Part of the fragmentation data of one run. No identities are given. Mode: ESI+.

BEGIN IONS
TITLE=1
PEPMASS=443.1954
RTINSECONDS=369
83.047 124
89.074 119
93.067 162
151.137 109
156.079 130
161.133 144
181.153 99
191.146 112
195.122 142
203.137 144
207.148 130
207.172 140
227.172 127
275.260 200
283.114 114
287.044 124
290.051 106
296.251 122
315.174 446
341.210 104
363.265 162
363.311 999
364.207 127
364.303 266
364.337 370
383.222 121
395.345 172
397.340 144
399.253 281
400.255 99
410.299 142
425.294 134
425.334 106
425.380 119
441.289 147
441.366 269
END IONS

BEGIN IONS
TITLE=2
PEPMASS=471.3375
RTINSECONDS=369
133.093 466
136.117 558
174.136 466
175.150 582
187.145 668
189.221 521
200.147 435
201.156 864
205.137 435
229.192 460
254.170 484
259.240 643
287.167 699
293.155 680
308.166 435
321.247 441
334.141 441
349.947 686
365.132 466
407.148 588
407.328 999
409.245 515
410.358 490
426.309 533
427.277 447
431.173 502
435.325 484
449.278 466
453.344 484
454.330 472
455.310 809
457.280 533
468.334 736
468.397 809
469.349 999
471.332 662
END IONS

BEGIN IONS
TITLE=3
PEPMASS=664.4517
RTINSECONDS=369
89.057 346
101.059 170
133.083 655
163.107 279
166.090 189
206.049 219
229.066 159
233.188 631
246.155 148
260.212 215
277.214 928
278.218 211
279.168 258
282.188 187
289.249 152
294.118 174
296.267 174
303.219 200
325.202 193
326.220 253
331.190 211
339.148 155
343.222 380
343.256 245
347.172 170
385.184 148
443.205 230
472.730 157
492.355 165
516.385 999
517.404 286
518.429 172
647.439 724
648.423 359
661.430 294
662.381 165
END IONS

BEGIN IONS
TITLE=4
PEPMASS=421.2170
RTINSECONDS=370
121.100 28
125.097 32
141.086 50
146.981 90
147.981 30
167.029 27
203.043 43
222.057 29
237.134 41
261.185 53
265.173 37
316.180 35
317.188 26
319.170 26
319.395 26
321.141 159
339.152 27
341.176 28
341.265 999
342.267 199
343.215 55
359.166 27
360.262 46
364.060 43
365.721 37
376.296 27
402.180 29
403.144 29
419.268 20
END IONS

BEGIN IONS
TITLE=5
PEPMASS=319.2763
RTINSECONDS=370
109.098 221
137.129 171
139.111 184
143.077 166
145.095 166
151.096 317
167.101 126
179.107 148
185.132 312
189.164 259
193.119 433
199.146 106
201.161 81
203.138 184
205.156 131
235.026 116
255.201 161
255.232 63
257.138 146
257.222 684
263.164 194
271.210 234
272.208 65
273.218 785
274.226 136
275.230 473
283.202 111
299.184 156
301.216 214
302.211 133
303.232 999
303.326 73
304.237 262
305.015 83
317.194 209
317.277 164
END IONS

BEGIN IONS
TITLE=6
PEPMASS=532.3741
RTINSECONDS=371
133.083 164
157.083 85
158.052 80
161.094 92
161.116 85
185.145 86
201.101 104
209.115 112
215.124 74
233.186 68
234.194 69
235.131 95
240.229 105
247.793 74
251.142 77
263.132 94
277.219 151
304.228 107
310.177 73
321.230 74
351.198 87
363.304 280
384.219 88
384.311 188
385.288 76
385.316 120
398.284 67
408.366 305
409.362 109
425.314 66
471.318 76
515.352 656
516.360 145
519.356 114
529.357 152
532.378 999
END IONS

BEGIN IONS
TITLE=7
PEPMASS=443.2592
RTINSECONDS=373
95.086 131
111.080 105
133.083 143
177.114 185
180.104 67
188.119 74
191.132 96
192.114 132
195.123 157
196.122 94
207.178 88
217.084 100
237.017 123
247.164 124
260.122 85
274.192 91
303.229 75
309.280 66
315.181 76
329.219 104
345.187 152
363.310 999
364.315 390
375.163 71
379.335 64
381.156 176
385.243 66
390.120 71
397.289 58
423.333 93
425.341 62
427.303 308
428.302 260
429.308 66
440.754 72
441.338 185
END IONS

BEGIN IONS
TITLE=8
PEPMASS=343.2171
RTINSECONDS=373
113.128 203
114.091 232
150.064 131
163.075 159
179.126 166
183.135 161
183.209 127
187.100 150
257.962 28
303.191 134
325.212 999
341.204 187
341.243 131
END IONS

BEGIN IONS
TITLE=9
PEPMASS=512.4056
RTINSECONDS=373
89.055 152
165.085 99
193.115 125
205.143 106
209.140 130
227.210 137
227.230 144
228.191 156
229.216 416
240.247 94
287.257 99
289.272 134
295.215 82
298.885 136
303.196 150
318.221 85
345.236 94
385.288 906
386.291 268
388.097 78
393.212 113
403.243 109
429.314 377
430.319 545
431.322 121
433.315 80
440.254 108
455.305 84
461.281 122
463.269 206
469.294 119
470.147 78
495.391 859
510.315 137
510.354 125
512.413 999
END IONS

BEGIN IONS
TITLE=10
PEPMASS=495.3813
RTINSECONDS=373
85.098 75
87.059 138
101.055 77
117.088 194
125.093 106
133.083 246
147.100 77
167.062 87
173.097 105
177.110 265
199.124 80
215.206 126
227.199 999
228.196 204
229.215 142
241.227 122
244.877 75
245.142 144
267.183 89
287.210 112
287.269 158
288.694 82
303.138 125
305.192 76
311.213 129
331.270 96
332.011 78
367.134 89
369.146 114
376.244 105
392.167 92
419.260 204
457.374 95
493.259 98
493.318 898
495.382 333
END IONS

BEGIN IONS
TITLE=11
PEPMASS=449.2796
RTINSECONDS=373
103.074 97
127.144 157
131.104 106
148.105 127
155.097 99
163.095 116
169.022 180
171.173 89
172.095 130
175.129 113
177.106 121
189.148 164
205.142 169
207.101 115
212.202 150
228.201 166
228.912 111
229.213 378
240.229 258
253.926 145
255.191 193
273.275 110
287.253 142
307.214 120
322.248 103
338.783 125
343.238 96
369.082 159
391.178 101
401.159 123
424.185 140
428.138 96
430.218 147
434.355 101
447.199 135
449.281 999
END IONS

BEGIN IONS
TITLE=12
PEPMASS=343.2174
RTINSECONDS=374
257.224 23
281.259 24
297.183 26
301.212 20
303.225 23
325.213 999
326.214 195
327.223 48
343.220 581
END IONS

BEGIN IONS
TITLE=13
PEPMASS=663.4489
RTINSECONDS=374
177.115 24
221.129 21
278.224 22
325.213 632
326.215 91
341.207 77
343.223 999
344.223 184
345.224 44
355.131 24
366.242 65
384.249 69
582.827 20
647.447 33
661.398 25
661.477 40
661.899 21
663.456 145
END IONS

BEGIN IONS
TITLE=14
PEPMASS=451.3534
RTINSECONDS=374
89.056 119
114.133 88
129.087 115
130.084 95
133.085 183
145.121 128
174.106 100
175.090 67
175.125 73
183.169 211
186.112 105
215.178 77
222.137 84
227.044 67
227.198 999
228.209 74
229.212 86
249.172 63
257.224 77
273.250 68
287.225 60
301.199 101
343.182 73
350.680 66
353.207 71
375.204 85
385.122 74
387.189 101
393.127 135
407.340 70
413.125 60
414.252 60
436.238 92
443.302 65
449.223 61
449.286 553
END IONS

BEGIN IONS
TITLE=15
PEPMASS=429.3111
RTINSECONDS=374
103.073 512
111.112 109
113.961 131
117.102 150
133.084 344
163.148 111
175.105 199
177.111 170
183.173 192
193.126 310
211.929 109
219.116 262
221.145 161
227.202 999
228.201 188
233.221 94
236.121 122
262.124 159
265.163 179
277.205 177
287.171 146
311.292 135
315.179 120
329.156 218
365.275 170
403.149 98
408.151 188
409.345 235
410.359 94
413.267 96
426.165 240
427.281 109
427.362 122
END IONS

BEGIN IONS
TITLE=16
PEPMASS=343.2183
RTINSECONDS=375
91.064 54
145.063 33
145.124 35
163.072 23
175.135 39
251.140 70
299.210 24
311.037 32
322.157 17
325.166 39
325.213 696
326.222 130
341.265 47
343.223 999
END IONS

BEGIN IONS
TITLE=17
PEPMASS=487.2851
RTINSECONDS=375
85.097 67
89.057 110
109.099 35
121.065 35
121.099 28
133.084 104
134.086 43
161.136 32
177.114 53
201.147 35
213.225 43
221.111 36
221.137 49
227.200 52
239.147 130
257.251 59
259.157 29
277.214 46
295.010 26
301.264 29
325.129 33
337.202 41
355.146 28
363.312 30
364.293 48
407.334 999
407.387 59
408.338 212
423.253 29
429.308 55
471.311 72
471.341 64
472.344 27
477.272 46
485.285 76
485.359 27
END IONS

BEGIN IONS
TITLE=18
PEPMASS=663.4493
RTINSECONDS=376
113.060 105
121.061 98
131.066 107
133.084 293
133.115 94
163.073 121
165.091 81
169.199 105
173.092 98
191.030 88
192.106 76
219.116 143
221.139 130
222.141 205
227.201 96
253.154 81
269.171 78
320.232 86
325.213 308
329.211 101
335.121 82
343.174 88
343.221 767
344.228 87
354.210 93
366.163 94
379.131 83
397.274 80
486.291 82
554.235 97
570.842 75
595.309 127
599.320 104
657.451 94
661.393 999
661.897 527
END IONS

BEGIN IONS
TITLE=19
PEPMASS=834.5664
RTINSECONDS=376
115.078 21
133.087 111
171.176 22
193.147 23
218.153 28
224.967 23
225.871 23
227.199 999
228.201 181
343.263 26
357.233 34
409.179 22
415.254 26
512.356 21
531.254 45
531.385 22
563.326 25
582.357 27
583.220 26
617.368 39
634.030 23
786.424 23
815.837 26
831.517 35
834.576 881
END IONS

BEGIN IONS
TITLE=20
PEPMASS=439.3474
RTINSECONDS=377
95.119 468
107.083 304
117.089 410
119.084 386
146.103 632
149.129 376
160.124 415
161.154 357
166.088 410
173.134 574
187.146 415
195.138 676
203.180 999
205.191 299
211.022 357
213.118 362
218.199 357
219.205 391
227.199 719
228.203 439
235.168 502
248.169 280
255.199 492
285.223 309
311.104 319
319.237 275
353.200 275
371.261 367
393.322 333
397.119 348
419.340 362
423.251 270
423.283 290
437.347 372
437.773 420
END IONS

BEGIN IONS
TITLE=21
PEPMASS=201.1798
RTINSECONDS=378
89.060 302
95.085 79
103.075 173
117.094 106
141.931 82
149.152 16
158.974 67
201.183 999
END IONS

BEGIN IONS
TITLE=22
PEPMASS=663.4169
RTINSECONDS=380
89.059 121
123.140 177
129.091 105
133.084 241
145.122 128
154.066 128
177.118 125
190.047 99
203.136 123
211.132 220
220.126 101
221.142 149
227.201 220
228.202 241
229.211 105
233.062 98
257.097 134
279.229 124
291.226 123
291.253 136
327.212 105
327.257 108
331.187 98
343.207 106
343.228 121
431.416 105
541.911 104
543.399 108
583.402 105
589.257 118
660.426 123
660.465 359
660.733 119
661.403 292
661.458 999
661.574 97
END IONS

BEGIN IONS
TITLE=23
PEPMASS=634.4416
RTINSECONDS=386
89.058 162
117.089 51
121.064 105
122.066 46
131.069 60
133.084 795
134.086 42
147.079 114
149.095 51
163.111 56
165.089 240
175.096 52
177.111 427
178.114 63
191.107 61
191.142 41
207.140 36
209.116 58
211.131 40
221.134 58
235.128 44
247.203 720
248.211 151
253.144 50
273.221 57
291.230 966
292.233 142
297.173 44
317.246 35
335.256 107
491.297 32
573.392 33
617.427 999
618.429 357
619.433 51
631.408 37
END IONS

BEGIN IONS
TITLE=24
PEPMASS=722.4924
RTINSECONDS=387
89.057 159
121.061 170
131.064 206
133.083 740
134.092 98
147.082 67
149.095 185
165.088 87
167.107 89
175.094 174
175.144 70
177.110 434
191.101 83
193.117 123
208.137 97
209.084 68
219.119 94
221.140 222
235.129 121
247.205 999
248.204 163
265.165 167
273.220 76
291.230 969
292.231 219
293.241 98
335.256 243
359.206 70
579.339 68
661.452 189
662.461 117
705.478 928
706.478 199
719.441 76
719.495 88
720.478 177
END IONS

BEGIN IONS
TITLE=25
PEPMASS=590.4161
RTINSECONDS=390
89.057 23
121.061 14
133.082 66
134.088 6
147.076 14
163.109 8
165.088 31
167.106 12
175.095 10
177.108 43
209.117 11
211.132 8
221.139 13
222.140 7
247.203 62
248.206 17
253.141 11
261.145 6
265.161 9
283.178 7
291.230 71
292.234 16
293.227 9
335.258 19
377.250 7
447.253 25
448.258 6
485.349 10
529.365 10
530.376 8
573.396 276
574.397 105
575.405 20
587.377 6
588.391 10
590.423 999
END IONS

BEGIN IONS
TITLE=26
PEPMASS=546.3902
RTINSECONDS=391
75.040 30
89.057 71
103.036 24
121.064 70
133.085 95
134.092 46
147.077 21
149.093 36
165.089 159
177.112 105
178.111 45
187.128 22
195.117 21
209.116 57
221.139 41
222.141 22
228.119 363
239.149 24
247.204 193
249.181 25
265.159 28
291.231 217
309.208 21
315.180 37
335.251 64
336.261 39
403.230 59
404.226 83
431.264 21
485.339 46
487.375 45
529.372 999
529.598 30
530.377 309
543.369 51
544.376 54
END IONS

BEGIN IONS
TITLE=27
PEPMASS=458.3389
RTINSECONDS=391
89.057 69
119.048 30
121.062 85
133.085 88
149.128 31
165.089 81
171.169 23
177.111 63
191.100 20
209.114 37
218.007 23
221.134 22
247.203 112
248.211 47
251.191 20
271.154 22
291.233 85
292.232 23
315.179 484
316.186 84
330.171 21
349.775 21
440.295 23
441.319 999
442.319 250
443.333 50
455.354 26
END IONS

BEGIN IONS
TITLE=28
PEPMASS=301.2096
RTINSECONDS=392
99.081 83
109.099 110
109.118 38
111.117 30
117.070 74
131.084 140
133.100 574
134.100 40
143.080 51
145.100 40
155.106 45
159.115 909
160.119 89
171.118 51
173.130 999
174.134 139
185.130 219
186.127 40
193.121 55
199.145 36
211.205 46
213.165 61
223.146 39
225.164 74
227.174 33
237.164 40
241.155 58
253.197 37
255.211 861
256.210 159
259.166 75
265.193 48
283.205 126
284.205 48
285.241 54
299.202 33
END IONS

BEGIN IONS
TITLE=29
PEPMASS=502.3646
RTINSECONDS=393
103.039 45
121.062 99
123.080 53
133.084 196
134.086 36
165.087 131
177.109 111
209.119 50
221.138 59
225.063 37
235.152 55
247.153 38
247.205 57
248.206 51
253.139 36
256.132 48
258.177 39
281.124 41
291.232 149
292.233 106
328.192 50
335.270 46
359.204 284
359.295 46
380.309 47
420.237 53
433.193 43
443.155 50
451.224 47
485.341 999
486.351 396
487.374 69
499.348 70
500.259 52
500.349 91
502.371 915
END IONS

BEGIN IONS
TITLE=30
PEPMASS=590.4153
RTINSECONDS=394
89.059 53
90.062 25
115.068 24
121.062 26
133.085 193
135.080 35
148.080 22
149.091 54
165.099 23
171.101 32
177.109 53
193.123 23
209.112 42
210.116 20
211.141 21
235.129 23
237.151 23
244.160 25
245.200 29
247.203 93
291.232 39
292.226 34
313.185 21
321.231 22
335.252 40
389.255 20
404.197 20
447.261 48
468.342 23
545.992 24
573.397 412
574.400 97
582.868 23
587.391 21
588.566 21
590.423 999
END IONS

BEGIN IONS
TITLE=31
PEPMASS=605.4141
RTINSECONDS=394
89.060 27
103.073 26
112.115 32
115.075 40
133.081 31
177.110 50
181.084 30
211.115 22
248.199 19
254.243 41
275.256 27
287.179 35
306.252 30
312.195 23
333.122 18
361.150 17
361.222 30
386.178 32
429.236 18
448.800 24
449.749 34
458.223 18
462.245 23
481.214 25
506.235 24
511.072 19
513.373 20
563.266 18
566.339 26
601.458 18
602.396 39
603.358 51
603.405 65
603.471 27
603.660 25
605.422 999
END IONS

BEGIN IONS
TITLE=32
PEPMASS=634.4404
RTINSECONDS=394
87.046 55
103.074 33
131.065 48
133.084 37
147.077 33
147.104 46
163.116 43
165.093 107
165.162 38
177.054 40
177.112 32
178.117 34
196.902 37
215.199 35
219.057 34
221.135 46
247.207 54
257.223 38
273.218 39
291.227 73
335.257 55
347.249 37
359.205 34
383.171 32
459.244 34
475.741 47
477.268 49
478.331 51
525.289 35
593.017 35
617.415 107
618.418 85
619.434 34
631.876 38
632.453 42
634.448 999
END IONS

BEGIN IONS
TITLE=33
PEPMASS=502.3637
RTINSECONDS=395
89.102 51
120.054 48
121.061 159
133.086 198
165.093 80
177.114 145
199.089 66
209.119 91
213.109 114
221.165 51
247.207 59
248.216 49
254.147 55
261.207 49
271.144 81
275.189 71
291.230 317
293.237 57
347.156 50
359.205 590
360.208 113
360.756 56
367.312 63
379.152 100
389.709 59
415.180 104
423.339 66
433.195 85
433.235 51
439.251 50
456.208 80
479.233 104
485.347 999
486.347 380
499.343 135
500.347 74
END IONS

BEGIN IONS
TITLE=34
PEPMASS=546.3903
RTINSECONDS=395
89.059 285
91.072 80
99.113 65
122.071 74
127.144 85
131.068 212
133.086 306
165.088 86
173.094 63
175.104 67
177.111 183
191.109 102
209.108 76
210.113 78
223.148 59
247.188 84
249.210 73
258.220 60
265.169 70
291.226 88
339.175 59
376.255 60
399.280 66
403.230 419
404.189 66
404.226 85
457.327 77
468.337 95
485.344 64
529.372 999
530.307 60
530.362 144
531.364 109
543.369 156
544.385 184
544.527 63
END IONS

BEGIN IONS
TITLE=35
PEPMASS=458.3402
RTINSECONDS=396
90.063 110
121.063 192
133.084 220
147.074 121
147.113 98
148.117 113
149.022 74
165.088 79
177.156 135
183.202 75
209.116 134
215.193 79
227.124 76
235.162 79
247.197 202
261.092 92
277.144 83
291.230 192
315.177 611
315.220 108
316.177 131
323.278 74
341.287 73
345.240 72
358.187 80
377.168 118
377.321 203
378.329 126
383.297 72
428.358 92
441.318 999
442.325 195
455.313 156
455.358 166
456.315 139
456.355 102
END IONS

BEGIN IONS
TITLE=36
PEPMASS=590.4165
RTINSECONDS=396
89.055 82
115.075 63
121.066 152
133.063 67
133.081 245
138.133 52
142.111 64
145.120 80
149.093 50
163.114 57
165.091 83
187.096 88
220.175 49
225.089 72
234.149 70
238.147 65
239.123 66
247.205 109
252.164 62
273.144 61
283.178 111
289.151 61
291.179 79
318.208 85
335.260 46
336.259 81
341.242 72
361.160 57
383.197 59
419.241 46
449.270 67
533.284 47
573.397 588
574.401 181
575.400 53
590.424 999
END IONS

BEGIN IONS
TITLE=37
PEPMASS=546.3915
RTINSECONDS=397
87.079 119
89.056 159
103.073 93
115.074 81
133.082 106
135.078 95
157.121 72
165.092 316
175.132 102
177.108 71
177.118 88
191.099 77
192.082 66
206.073 75
221.135 116
240.245 94
247.223 135
257.129 70
283.262 66
301.154 71
315.170 96
331.259 98
379.216 81
397.293 81
402.280 107
403.230 177
404.217 81
421.342 124
492.179 67
499.362 101
507.304 66
517.278 93
527.315 104
529.371 719
530.379 228
546.395 999
END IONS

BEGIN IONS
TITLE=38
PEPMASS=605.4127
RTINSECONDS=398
89.053 195
101.093 276
103.075 505
133.084 378
147.096 308
165.090 367
177.111 242
201.146 202
208.022 249
221.117 222
234.158 272
253.184 199
259.219 238
262.219 186
282.278 426
290.165 199
305.241 229
367.768 317
411.224 249
422.247 229
447.273 439
587.418 999
588.416 392
591.896 204
602.462 657
603.348 220
603.410 673
603.482 204
END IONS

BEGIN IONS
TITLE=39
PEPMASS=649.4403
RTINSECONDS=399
87.046 214
87.077 214
89.057 368
94.075 261
133.084 999
147.074 445
175.094 239
177.112 558
186.112 175
189.041 188
193.044 199
194.131 193
195.058 212
199.091 175
220.129 227
235.056 193
248.215 182
261.222 642
293.704 259
303.241 195
305.245 954
306.247 550
317.206 394
327.193 186
349.276 195
513.273 197
527.369 182
537.392 188
547.384 201
550.367 186
631.444 922
632.442 272
646.348 299
647.433 436
647.469 332
647.900 182
END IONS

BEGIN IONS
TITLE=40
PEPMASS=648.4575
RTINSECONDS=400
89.056 84
91.070 36
93.069 57
133.084 86
134.088 48
169.196 34
177.108 98
204.121 38
209.113 40
239.130 37
259.113 41
259.148 54
265.164 36
279.172 51
305.249 155
313.154 40
316.226 35
321.202 34
323.227 44
340.197 44
347.196 35
350.273 40
359.195 39
376.209 47
395.276 37
405.232 44
421.234 36
535.404 48
571.317 38
593.854 40
613.461 35
631.440 295
632.438 66
645.345 44
646.052 39
648.464 999
END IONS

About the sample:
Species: Homo sapiens
Instrument: maXis
Preparation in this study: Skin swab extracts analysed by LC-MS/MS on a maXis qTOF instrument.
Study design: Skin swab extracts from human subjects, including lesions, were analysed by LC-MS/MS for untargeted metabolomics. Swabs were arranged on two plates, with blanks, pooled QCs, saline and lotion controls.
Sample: material: skin swab extract
Title: skin swabs
Tags: skin swabs, lesions
